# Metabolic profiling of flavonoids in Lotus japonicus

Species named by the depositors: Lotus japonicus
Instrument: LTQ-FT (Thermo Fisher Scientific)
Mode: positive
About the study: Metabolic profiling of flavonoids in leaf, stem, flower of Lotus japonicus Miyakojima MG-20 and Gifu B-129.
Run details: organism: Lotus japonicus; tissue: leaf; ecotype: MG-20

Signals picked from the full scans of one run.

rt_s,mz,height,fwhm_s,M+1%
1734,570.3271,3.6e4,3,-
1735,249.2059,3.5e4,5,-
1736,1008.7193,4.4e4,5,-
1737,404.2279,5.6e4,11,24
1737,409.1831,2.5e4,9,-
1737,784.2805,1.4e4,6,-
1738,591.1833,1.7e4,11,-
1738,434.1172,5.1e4,4,-
1739,252.4086,8.0e4,8,38
1739,816.9849,6.3e4,12,-
1739,379.1077,5.7e4,8,42
1739,818.9827,3.8e4,14,-
1739,815.9914,2.3e4,9,-
1739,252.7396,1.6e4,9,-
1739,1189.0221,1.5e4,11,74
1739,1296.7202,7.6e4,4,-
1740,595.1657,9.0e4,8,23
1740,433.1129,8.6e4,9,-
1740,795.1743,7.8e4,12,-
1740,252.4054,6.6e4,8,34
1740,969.2893,4.3e4,8,96
1740,1188.5251,2.1e4,5,-
1740,814.9879,6.1e4,10,-
1740,252.4069,5.8e4,8,-
1740,784.1782,3.3e4,8,83
1740,1008.8300,3.2e4,7,-
1740,271.1879,2.3e4,8,-
1740,374.1445,2.1e4,10,-
1740,439.1130,1.8e4,12,-
1741,811.1340,4.4e4,3,-
1741,841.1706,3.4e4,13,33
1741,266.2325,3.1e4,9,-
1741,817.9888,2.8e4,11,-
1741,973.3078,2.3e4,7,51
1741,954.2473,1.6e4,6,75
1742,1365.4920,2.7e4,9,69
1742,812.9904,2.5e4,11,-
1742,780.1849,2.0e4,6,-
1742,550.8484,2.0e4,45,-
1742,418.5996,2.0e4,11,-
1742,378.6182,1.5e4,6,-
1742,389.5969,1.5e4,12,70
1742,948.9325,1.3e4,7,-
1743,816.9658,5.6e4,3,-
1743,1297.0718,2.9e4,5,-
1743,389.6007,3.0e4,13,-
1743,796.1774,2.6e4,11,-
1743,768.2015,2.3e4,8,72
1743,801.1826,1.6e4,11,-
1744,271.1878,2.6e4,5,-
1744,1008.3843,1.5e4,3,267
1745,249.2059,3.5e4,7,-
1746,1296.7792,2.1e4,9,-
1746,1135.1838,1.6e4,6,-
1746,943.2821,1.6e4,7,-
1749,271.1878,2.2e4,7,-
1749,815.2237,2.0e4,7,-
1749,779.1750,5.0e4,2,-
1750,249.2058,3.4e4,5,-
1751,266.2324,3.1e4,7,-
1751,1126.6399,3.2e4,2,-
1754,376.0380,5.8e4,18,-
1754,443.1290,2.2e4,8,57
1754,1126.6432,2.9e4,4,-
1755,249.2056,3.0e4,4,-
1755,454.1219,2.9e4,9,41
1756,378.0349,5.5e4,9,-
1756,903.2872,2.7e4,8,58
1756,924.2172,2.7e4,7,42
1756,454.1553,1.6e4,8,-
1756,887.2382,1.6e4,5,-
1756,573.2288,1.4e4,9,-
1756,1008.7204,2.0e4,6,-
1756,743.2025,3.7e4,10,39
1756,443.1309,3.1e4,5,-
1757,462.6071,6.4e4,3,-
1758,910.2185,2.9e4,3,-
1758,1135.0589,1.6e4,4,-
1760,260.1135,3.3e4,3,-
1760,1134.3042,2.2e4,5,-
1761,810.3958,8.1e4,3,-
1761,562.8431,1.4e4,31,-
1762,1296.6249,6.5e4,3,-
1763,249.2058,3.8e4,8,-
1764,1139.6049,6.5e4,3,-
1764,1296.9226,3.6e4,3,-
1765,378.0349,6.4e4,8,-
1765,550.8479,1.7e4,6,-
1766,559.3618,1.4e4,44,-
1766,1134.5551,3.5e4,3,-
1766,811.9175,2.9e4,5,-
1767,570.3231,3.3e4,4,-
1767,1102.6581,1.5e4,8,-
1767,540.9504,3.7e4,2,-
1769,1296.3507,1.9e4,9,-
1770,378.0348,5.7e4,5,-
1770,1296.6350,1.9e4,7,-
1771,376.0378,5.8e4,9,-
1771,249.2058,3.8e4,8,-
1771,609.2683,1.6e4,7,-
1773,443.1308,4.2e4,8,45
1773,454.1219,2.8e4,9,37
1773,454.1553,2.0e4,7,-
1773,443.1258,1.9e4,6,43
1773,573.2285,1.9e4,8,-
1773,550.8482,1.6e4,16,-
1774,903.2874,4.6e4,8,53
1774,924.2166,4.1e4,8,46
1774,910.2496,3.7e4,10,30
1774,249.2058,3.3e4,4,-
1774,462.6076,2.3e4,8,-
1774,905.2347,1.4e4,5,81
1775,1126.6462,3.0e4,6,-
1775,942.6705,2.4e4,4,-
1776,1298.7258,2.4e4,8,-
1776,271.1878,2.0e4,7,-
1777,1299.9267,8.1e4,6,-
1777,1099.6154,3.0e4,6,-
1777,1127.6887,1.9e4,6,-
1777,928.9503,4.7e4,8,-
1777,1083.6072,4.3e4,10,-
1777,929.0936,3.2e4,9,-
1777,1099.7826,2.0e4,7,-
1778,928.8075,9.0e4,7,-
1778,1083.2736,8.6e4,12,-
1778,1083.0696,1.8e4,8,-
1778,1092.4440,1.7e4,8,-
1778,464.1902,1.6e4,8,-
1779,936.6700,5.1e4,3,-
1779,277.1406,2.0e4,3,-
1779,1299.7268,5.2e4,10,-
1779,1299.5269,4.6e4,12,-
1779,249.2059,3.9e4,8,-
1779,1082.2724,3.2e4,4,275
1779,1083.9404,1.8e4,9,-
1779,541.4712,1.5e4,8,-
1779,541.5545,1.5e4,8,-
1779,927.8062,1.4e4,13,-
1779,464.1184,1.3e4,7,-
1779,1102.6582,1.3e4,7,-
1780,928.0922,9.3e4,11,-
1780,927.9492,5.4e4,10,-
1780,1298.9262,3.9e4,10,-
1780,942.8136,2.3e4,4,-
1780,1099.9482,1.6e4,9,-
1780,603.2395,1.6e4,7,-
1780,908.2110,4.8e4,3,-
1781,1300.1274,2.3e4,10,-
1781,936.8097,1.7e4,13,-
1781,942.5276,1.3e4,5,-
1782,1134.6825,1.9e4,8,-
1782,936.3816,1.8e4,8,-
1782,936.5241,1.7e4,10,-
1782,1100.1151,1.4e4,6,-
1782,380.0319,3.2e4,46,-
1783,929.2372,2.0e4,4,-
1783,955.0989,1.7e4,4,-
1783,954.9582,1.7e4,6,-
1783,955.2426,1.6e4,8,-
1783,936.2383,1.5e4,8,-
1783,1092.9446,1.4e4,5,-
1783,943.0998,2.8e4,3,-
1784,851.2212,7.2e4,8,45
1784,378.0350,6.0e4,9,-
1784,1221.3487,2.9e4,8,-
1784,304.6407,1.5e4,19,-
1784,1082.4391,7.8e4,10,-
1784,1134.8027,2.6e4,6,-
1785,873.2652,2.3e4,7,37
1785,1092.2783,1.9e4,5,-
1785,1114.2846,1.8e4,6,-
1785,414.6203,1.7e4,9,46
1785,1130.7936,1.5e4,6,91
1785,540.6121,1.4e4,10,-
1786,271.1878,2.5e4,7,-
1786,1222.3523,1.9e4,7,-
1786,1113.6172,1.6e4,8,114
1786,1130.6252,1.5e4,6,-
1787,378.0349,5.6e4,7,-
1787,954.8159,1.6e4,6,-
1787,550.8475,1.5e4,12,-
1787,812.4270,1.4e4,3,-
1787,376.0379,6.3e4,26,-
1787,1113.7842,2.2e4,9,-
1787,870.2659,1.5e4,8,-
1787,892.2474,1.3e4,8,-
1788,1101.6545,1.7e4,8,-
1789,1109.6669,1.6e4,2,-
1790,1113.9516,3.1e4,11,-
1790,266.2323,3.3e4,4,-
1792,249.2058,3.7e4,6,-
1793,603.3345,1.5e4,8,-
1793,1102.6576,1.3e4,5,-
1793,551.8534,1.3e4,4,-
1794,562.8431,1.8e4,52,-
1794,1113.7776,1.7e4,3,-
1795,378.0348,5.3e4,5,-
1795,266.2323,3.0e4,5,-
1797,414.6202,2.8e4,8,36
1797,867.1946,1.8e4,7,50
1797,414.6157,1.4e4,7,74
1797,830.2192,1.4e4,6,-
1798,570.8273,1.4e4,5,-
1800,249.2058,3.8e4,8,-
1800,266.2324,3.1e4,6,-
1800,540.1711,1.4e4,7,-
1801,557.1973,5.4e4,9,25
1801,1134.5577,3.8e4,4,-
1801,1141.6571,2.9e4,96,-
1802,378.1183,1.4e4,9,-
1803,562.1535,2.6e4,8,-
1803,277.1405,1.9e4,4,-
1803,378.0349,5.3e4,8,-
1804,870.3022,4.1e4,9,46
1806,378.0349,5.1e4,6,-
1806,249.2059,3.4e4,7,16
1808,735.2103,2.1e4,8,-
1809,563.3472,2.0e4,5,-
1809,1101.6551,1.8e4,9,-
1809,374.1443,1.4e4,9,-
1810,1134.4203,3.1e4,3,-
1810,277.1387,2.4e4,4,-
1810,550.8482,1.7e4,41,-
1810,374.5585,1.3e4,61,-
1811,379.1000,5.1e4,3,-
1811,843.2545,5.4e4,8,-
1812,249.2056,3.6e4,5,-
1813,866.0942,1.5e4,8,-
1813,379.0349,6.6e4,3,-
1817,249.2058,3.5e4,5,-
1817,611.2842,2.1e4,3,-
1818,266.2324,3.3e4,10,-
1818,378.1181,1.6e4,8,-
1818,376.0379,6.4e4,29,-
1818,557.1975,6.2e4,11,29
1818,562.1529,1.7e4,12,-
1818,1102.6585,1.4e4,8,-
1821,271.1878,2.8e4,8,-
1821,862.2394,1.8e4,7,-
1821,1101.6546,1.7e4,8,-
1822,378.0349,5.6e4,9,-
1822,865.2365,3.6e4,8,-
1822,370.1705,1.7e4,9,-
1823,843.2547,6.5e4,8,44
1824,866.2404,1.8e4,8,-
1824,559.3618,1.3e4,76,-
1825,266.2324,3.4e4,5,-
1825,380.0320,2.1e4,63,-
1825,697.1605,1.9e4,8,-
1825,235.1803,1.5e4,17,-
1827,870.3019,2.3e4,8,54
1828,843.2189,3.5e4,9,32
1828,249.2058,3.5e4,15,-
1828,700.2807,1.7e4,8,-
1829,810.3941,7.4e4,4,-
1830,1102.6582,1.3e4,7,-
1832,266.2324,3.2e4,10,-
1832,540.6118,1.6e4,6,54
1834,895.2473,1.4e4,13,59
1834,862.2398,1.4e4,9,-
1837,378.0349,5.7e4,20,-
1838,873.2653,4.5e4,13,39
1838,579.1706,2.7e4,8,-
1838,609.2686,1.6e4,8,-
1839,1139.6038,6.6e4,4,-
1839,376.0379,5.9e4,11,-
1839,235.1804,1.4e4,5,-
1840,601.1510,1.7e4,7,-
1840,266.2323,3.1e4,4,-
1840,540.6119,1.3e4,6,-
1841,814.9410,1.3e4,3,-
1844,271.1877,2.2e4,7,-
1845,370.1701,1.6e4,4,-
1846,765.1635,2.9e4,8,43
1846,364.1059,1.7e4,7,-
1847,746.1811,2.4e4,7,71
1848,370.1704,7.0e4,4,-
1848,424.1063,6.2e4,3,-
1849,249.2058,3.2e4,3,-
1849,845.2609,1.8e4,5,-
1850,727.2616,2.0e4,7,-
1851,375.1260,4.6e4,10,-
1851,743.2278,2.6e4,7,37
1851,371.1738,1.4e4,6,-
1852,378.0350,5.5e4,11,-
1852,266.2324,3.0e4,10,-
1852,353.1441,2.3e4,9,-
1852,760.3274,1.5e4,6,61
1852,335.1334,1.4e4,9,-
1853,857.2343,7.1e4,7,44
1853,757.2181,2.4e4,11,-
1853,763.3355,1.8e4,7,44
1854,879.2159,2.5e4,7,29
1854,799.4078,1.6e4,7,-
1855,411.1988,4.5e4,10,18
1855,371.1741,1.5e4,4,-
1856,363.6045,7.2e4,11,34
1856,363.6009,3.6e4,11,67
1856,1475.3905,3.0e4,7,74
1856,771.2907,2.5e4,7,77
1856,753.2542,2.4e4,7,92
1856,271.1878,1.9e4,12,-
1856,829.2391,1.3e4,12,-
1857,595.1655,8.6e4,7,27
1857,433.1130,3.2e4,20,26
1857,1101.6546,1.8e4,12,-
1857,242.4031,1.3e4,10,48
1858,746.1810,2.2e4,7,56
1858,242.4047,1.8e4,8,36
1858,940.2854,1.7e4,6,81
1859,1142.6573,1.5e4,3,-
1860,577.1856,1.4e4,10,-
1860,866.2091,1.6e4,2,-
1861,865.2365,6.8e4,10,44
1863,865.2100,3.8e4,4,-
1864,249.2059,3.6e4,15,-
1865,540.6126,1.3e4,7,-
1867,266.2324,3.1e4,8,-
1867,249.2058,3.0e4,4,13
1870,1139.6128,4.9e4,3,-
1872,378.0349,5.6e4,18,-
1872,266.2323,3.0e4,3,-
1872,609.1448,2.6e4,9,33
1872,1101.6549,1.9e4,7,-
1873,741.2231,2.3e4,8,54
1873,380.0330,4.9e4,5,-
1873,562.8356,2.2e4,2,-
1875,271.1878,2.2e4,12,-
1875,610.2748,6.6e4,6,-
1875,260.1136,4.2e4,3,-
1876,249.2059,4.0e4,21,-
1880,757.2180,2.4e4,13,-
1881,562.8431,1.6e4,106,-
1883,1123.6384,6.4e4,5,-
1883,266.2323,3.6e4,5,-
1883,421.6271,1.3e4,6,-
1884,865.2364,5.2e4,10,42
1885,611.1618,2.9e4,3,-
1887,266.2323,2.9e4,4,-
1889,886.2601,1.4e4,12,-
1889,1102.6581,1.4e4,13,-
1890,601.1534,1.5e4,7,-
1891,579.1706,3.3e4,9,32
1891,610.2744,6.4e4,3,-
1892,378.0349,5.6e4,11,-
1892,266.2323,2.7e4,5,-
1892,304.6405,1.3e4,10,44
1894,376.0379,6.1e4,54,-
1895,1101.6544,1.9e4,7,-
1895,815.9913,1.4e4,24,-
1896,863.1995,1.4e4,5,-
1897,818.9077,1.3e4,5,-
1898,266.2323,2.9e4,3,-
1899,727.2077,2.8e4,9,42
1900,378.0349,6.0e4,9,-
1900,249.2059,3.5e4,17,-
1900,557.1976,2.8e4,9,-
1901,841.2389,4.5e4,12,41
1901,863.2207,4.4e4,12,41
1901,550.8482,1.9e4,103,-
1901,304.6405,1.4e4,7,-
1903,405.2016,1.7e4,4,-
1903,1119.6832,1.3e4,7,-
1904,376.0379,6.8e4,23,-
1904,559.3618,1.5e4,108,-
1905,235.1803,1.3e4,7,-
1906,611.1603,4.3e4,8,28
1906,266.2324,3.3e4,9,-
1906,304.6404,1.3e4,8,-
1906,1126.6474,3.7e4,5,-
1906,345.1153,2.8e4,3,-
1906,757.2668,2.1e4,8,-
1909,434.2739,1.4e4,7,-
1910,378.0349,5.8e4,20,-
1910,1139.6103,4.7e4,5,-
1911,1101.6546,1.9e4,23,-
1912,249.2059,3.5e4,8,16
1913,821.2103,4.8e4,9,35
1914,304.6406,1.4e4,15,-
1915,266.2323,3.1e4,5,-
1916,249.2058,3.4e4,8,-
1919,735.3655,2.8e4,12,-
1919,735.5657,2.5e4,17,-
1920,271.1878,2.9e4,8,-
1921,735.7675,1.9e4,10,-
1922,266.2324,3.0e4,8,-
1925,304.6406,1.4e4,13,-
1927,266.2324,3.3e4,7,23
1927,557.1973,1.9e4,9,-
1928,271.1878,2.6e4,11,-
1928,779.1997,2.0e4,8,-
1929,249.2058,4.1e4,7,-
1935,551.8540,1.3e4,10,-
1936,249.2057,3.7e4,3,-
1936,540.6119,1.9e4,4,-
1937,304.6403,1.3e4,8,-
1938,378.0349,5.7e4,17,-
1939,1065.3066,3.7e4,9,47
1940,266.2324,3.3e4,15,-
1940,1087.2883,1.4e4,7,53
